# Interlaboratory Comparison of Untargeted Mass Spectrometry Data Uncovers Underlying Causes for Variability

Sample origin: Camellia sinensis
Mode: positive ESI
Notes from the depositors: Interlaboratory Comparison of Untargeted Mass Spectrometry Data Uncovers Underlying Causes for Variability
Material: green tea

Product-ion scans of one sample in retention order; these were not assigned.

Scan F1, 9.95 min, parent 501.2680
strong (>30%): 415.2812 461.1830 461.3631 463.1879
medium (5-30%): 123.9427 281.0554 343.2439 385.1991 400.9853 459.3398 461.2492 461.3120 461.3908 462.2997 462.3575 463.2588 463.3339 464.3486 466.2861 484.4507 486.4019

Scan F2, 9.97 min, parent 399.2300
strong (>30%): 185.0811 199.0734 283.2621 296.2934 299.1626 311.2953 357.1481 358.1494
medium (5-30%): 57.0675 83.0860 101.0979 129.0171 143.0129 156.1396 157.0143 243.0743 259.1511 297.2928 300.1473 315.1561 359.1490 380.3536

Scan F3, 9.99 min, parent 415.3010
strong (>30%): 149.0244 396.4203 397.4244
medium (5-30%): 71.0871 85.1006 107.9678 109.0978 119.0842 184.8880 246.1100 269.8645 334.1796 373.1419 373.1629 374.2588 375.2688 377.3242 378.4089

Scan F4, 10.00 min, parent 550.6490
strong (>30%): 385.1763
medium (5-30%): 294.2811 313.1769 371.1624

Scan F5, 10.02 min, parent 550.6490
strong (>30%): 371.1626 385.1787 386.1777 509.3070 509.3334 510.3131

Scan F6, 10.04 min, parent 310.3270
strong (>30%): 228.2328
medium (5-30%): 229.2374 270.2799
weak (<5%): 71.0864 158.1536 271.2834

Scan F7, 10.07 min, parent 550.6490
strong (>30%): 371.1656 385.1765
medium (5-30%): 313.1810 386.1871

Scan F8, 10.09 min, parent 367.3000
strong (>30%): 268.2633 284.2967

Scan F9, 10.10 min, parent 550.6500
strong (>30%): 123.9403 133.0878 385.1777

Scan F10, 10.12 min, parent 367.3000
strong (>30%): 268.2624 284.2995 324.3266 326.9681 327.0793
medium (5-30%): 56.9786 95.0849 266.9987 285.3016 349.3494 350.3454 355.0628

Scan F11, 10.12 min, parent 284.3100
strong (>30%): 88.0761 102.0918
medium (5-30%): 116.1086

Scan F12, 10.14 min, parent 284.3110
strong (>30%): 74.0609 88.0765 102.0935 240.2305

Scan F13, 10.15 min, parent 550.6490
strong (>30%): 385.1775 465.3168
medium (5-30%): 313.1817 371.1659

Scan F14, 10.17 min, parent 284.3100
strong (>30%): 88.0764 240.2323

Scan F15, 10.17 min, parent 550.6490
strong (>30%): 89.0623 313.1805 371.1627 385.1803

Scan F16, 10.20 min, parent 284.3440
strong (>30%): 88.0772 102.0912 240.2305

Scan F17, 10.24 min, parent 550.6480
strong (>30%): 89.0585 313.1794 371.1677 385.1779 386.1773 511.3472

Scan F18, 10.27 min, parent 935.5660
strong (>30%): 839.5759

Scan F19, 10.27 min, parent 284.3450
strong (>30%): 240.2334

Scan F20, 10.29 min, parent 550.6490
strong (>30%): 313.1816 385.1755
medium (5-30%): 371.1628

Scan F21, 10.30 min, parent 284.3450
strong (>30%): 88.0752 240.2335

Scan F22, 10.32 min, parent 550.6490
strong (>30%): 313.1818 371.1591 385.1803

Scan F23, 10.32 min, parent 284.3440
strong (>30%): 71.0857 240.2332

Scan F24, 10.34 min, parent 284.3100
strong (>30%): 284.2956
medium (5-30%): 284.3357
weak (<5%): 283.2635

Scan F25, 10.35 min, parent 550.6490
strong (>30%): 89.0583 133.0897 313.1802 371.1625 385.1753
medium (5-30%): 419.2327 495.2784

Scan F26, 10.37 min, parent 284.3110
strong (>30%): 284.2946 284.3329
weak (<5%): 283.2622 284.3823

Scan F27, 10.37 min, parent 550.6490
strong (>30%): 313.1802 385.1767
medium (5-30%): 89.0603 133.0885 144.0778 314.1846 371.1664 381.0772 495.2607 513.3855

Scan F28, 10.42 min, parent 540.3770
strong (>30%): 371.1626 503.4684
medium (5-30%): 89.0604 269.8608 357.1551 372.1690 373.1257 456.1444 496.8187

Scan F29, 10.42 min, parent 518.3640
strong (>30%): 518.3425 518.8435
weak (<5%): 517.3696 517.4449 518.4072

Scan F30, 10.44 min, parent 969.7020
strong (>30%): 969.6689
weak (<5%): 969.5723 969.7643

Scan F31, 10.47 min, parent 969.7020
strong (>30%): 969.6700
weak (<5%): 969.5740 969.7656

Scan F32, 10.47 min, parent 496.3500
strong (>30%): 371.1641 455.3136
medium (5-30%): 401.2281 457.2889

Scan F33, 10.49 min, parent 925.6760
strong (>30%): 925.6436
weak (<5%): 925.5471 925.7353

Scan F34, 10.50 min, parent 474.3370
strong (>30%): 363.1740 419.2357
medium (5-30%): 307.1122 364.1773 420.2405

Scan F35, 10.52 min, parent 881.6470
strong (>30%): 881.6185
weak (<5%): 881.5300 881.7098

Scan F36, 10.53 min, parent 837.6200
strong (>30%): 837.5914
weak (<5%): 837.5063 837.6786

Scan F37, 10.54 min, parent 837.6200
strong (>30%): 837.5917
weak (<5%): 837.5180 837.6789

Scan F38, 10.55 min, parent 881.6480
strong (>30%): 607.2568 795.5681

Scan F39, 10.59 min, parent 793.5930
strong (>30%): 793.5654
weak (<5%): 793.4768 793.6470

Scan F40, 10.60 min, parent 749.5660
strong (>30%): 749.5387
weak (<5%): 749.4556 749.6213

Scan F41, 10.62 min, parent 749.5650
strong (>30%): 669.4609

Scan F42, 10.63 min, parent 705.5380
strong (>30%): 607.3912 663.4550

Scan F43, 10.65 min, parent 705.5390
strong (>30%): 551.3315 607.3884 608.3950 663.4507 664.4551

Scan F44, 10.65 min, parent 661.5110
strong (>30%): 551.3288 607.3929 608.3943
medium (5-30%): 495.2676 552.3315

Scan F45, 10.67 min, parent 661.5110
strong (>30%): 551.3298 607.3913 608.3962
medium (5-30%): 495.2661 552.3337

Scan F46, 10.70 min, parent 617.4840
strong (>30%): 617.4606
weak (<5%): 616.4455 616.5632 617.3939 617.5359 617.5738

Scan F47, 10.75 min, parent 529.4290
strong (>30%): 487.2356 488.2293 512.4838
medium (5-30%): 513.4752

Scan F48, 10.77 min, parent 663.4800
strong (>30%): 551.3275 607.3893 608.3929
medium (5-30%): 495.2631 496.2675 552.3315 609.3977
weak (<5%): 553.3352

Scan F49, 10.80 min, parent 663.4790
strong (>30%): 551.3284 607.3904 608.3923
medium (5-30%): 495.2645 496.2673 552.3299 609.3954
weak (<5%): 301.1564 553.3361

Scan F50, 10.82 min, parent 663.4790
strong (>30%): 551.3276 607.3897 608.3915
medium (5-30%): 495.2638 496.2667 552.3300 609.3949
weak (<5%): 553.3313

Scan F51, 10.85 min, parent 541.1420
strong (>30%): 371.1610 501.2457 503.4628
